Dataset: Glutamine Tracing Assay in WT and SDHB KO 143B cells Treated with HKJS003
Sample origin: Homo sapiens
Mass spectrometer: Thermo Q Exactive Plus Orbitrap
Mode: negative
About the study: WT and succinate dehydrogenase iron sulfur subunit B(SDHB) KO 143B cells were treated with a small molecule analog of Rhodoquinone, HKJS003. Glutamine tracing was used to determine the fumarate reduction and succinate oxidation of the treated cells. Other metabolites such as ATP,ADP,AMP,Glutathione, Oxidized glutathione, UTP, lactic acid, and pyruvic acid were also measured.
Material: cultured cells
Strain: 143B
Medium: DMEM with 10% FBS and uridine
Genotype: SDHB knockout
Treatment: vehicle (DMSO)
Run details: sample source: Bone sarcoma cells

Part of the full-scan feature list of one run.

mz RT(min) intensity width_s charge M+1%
191.019 9.36 1.2e5 16 - -
445.123 9.36 8.1e4 6 1 16
286.132 9.36 6.7e4 14 - -
159.102 9.36 6.7e4 27 - -
259.064 9.36 6.6e4 12 - -
94.040 9.36 6.3e4 6 - -
373.899 9.36 5.4e4 8 - -
650.040 9.36 5.1e4 10 - -
152.034 9.38 1.2e5 14 - -
172.012 9.38 1.1e5 9 - -
171.040 9.38 9.4e4 12 - -
306.990 9.38 6.3e4 16 - -
231.027 9.38 5.9e4 10 - -
115.920 9.38 5.8e4 9 - -
233.078 9.39 2.5e5 9 - -
229.083 9.39 1.7e5 9 1 6
260.089 9.39 1.5e5 10 - -
74.992 9.41 1.0e5 39 - -
278.135 9.41 9.5e4 9 - -
232.953 9.41 9.3e4 8 - -
261.029 9.41 8.2e4 13 - -
80.010 9.41 6.9e4 26 - -
239.092 9.41 5.5e4 9 - -
93.045 9.41 5.0e4 7 - -
297.107 9.41 1.6e5 7 - -
257.115 9.41 1.3e5 12 1 9
172.957 9.43 2.9e5 9 - -
96.975 9.43 1.7e5 57 - -
134.894 9.43 1.7e5 19 - -
202.119 9.43 1.1e5 9 - -
114.933 9.43 1.0e5 10 - -
267.100 9.43 8.6e4 16 - -
129.031 9.43 7.8e4 6 - -
90.970 9.43 7.0e4 12 - -
213.149 9.43 6.8e4 19 - -
118.926 9.43 6.6e4 9 - -
143.915 9.43 6.2e4 12 - -
106.048 9.43 5.8e4 6 - -
281.139 9.43 5.4e4 10 - -
162.959 9.43 5.3e4 6 - -
237.871 9.44 6.1e4 9 - -
219.062 9.46 2.9e5 7 - -
117.928 9.46 2.4e5 12 - -
240.871 9.46 1.1e5 8 - -
239.140 9.46 9.3e4 20 - -
328.059 9.46 6.6e4 10 - -
238.870 9.46 6.6e4 9 - -
99.925 9.46 6.4e4 13 - -
165.019 9.46 5.9e4 10 - -
349.034 9.46 5.7e4 9 1 18
234.872 9.46 5.7e4 10 - -
155.070 9.46 5.2e4 17 - -
120.011 9.46 5.2e4 9 - -
195.905 9.48 2.2e5 10 - -
272.884 9.48 2.1e5 7 - -
241.001 9.48 1.1e5 4 - -
236.988 9.48 1.0e5 4 - -
193.035 9.48 9.4e4 12 - -
94.992 9.48 9.2e4 20 - -
232.130 9.48 6.1e4 9 - -
230.126 9.48 6.1e4 10 - -
318.979 9.48 5.7e4 5 - -
314.966 9.48 5.4e4 3 - -
93.008 9.50 4.2e5 30 - -
144.056 9.50 4.2e5 19 - -
187.062 9.50 4.1e5 17 - -
177.077 9.50 4.0e5 23 - -
119.024 9.50 3.8e5 12 - -
133.040 9.50 3.4e5 16 - -
116.024 9.50 3.4e5 13 - -
173.082 9.50 3.3e5 23 - -
146.035 9.50 3.3e5 27 - -
158.046 9.50 3.2e5 10 - -
213.089 9.50 2.9e5 16 - -
210.078 9.50 2.8e5 12 - -
201.078 9.50 2.7e5 14 - -
164.046 9.50 2.7e5 10 - -
117.019 9.50 2.5e5 7 - -
161.082 9.50 2.5e5 7 - -
228.089 9.50 2.4e5 4 - -
225.089 9.50 2.3e5 4 - -
160.062 9.50 2.3e5 6 - -
139.050 9.50 2.3e5 7 - -
188.057 9.50 2.2e5 12 - -
123.019 9.50 2.1e5 17 - -
134.071 9.50 2.1e5 12 - -
196.062 9.50 2.0e5 12 - -
108.056 9.50 2.0e5 20 - -
183.067 9.50 2.0e5 22 - -
138.029 9.50 2.0e5 7 - -
178.061 9.50 2.0e5 16 - -
200.057 9.50 1.9e5 17 - -
96.055 9.50 1.8e5 20 - -
174.078 9.50 1.8e5 17 - -
212.094 9.50 1.8e5 19 - -
151.050 9.50 1.8e5 19 - -
159.030 9.50 1.8e5 14 - -
169.051 9.50 1.8e5 9 - -
205.073 9.50 1.7e5 13 - -
176.046 9.50 1.7e5 12 - -
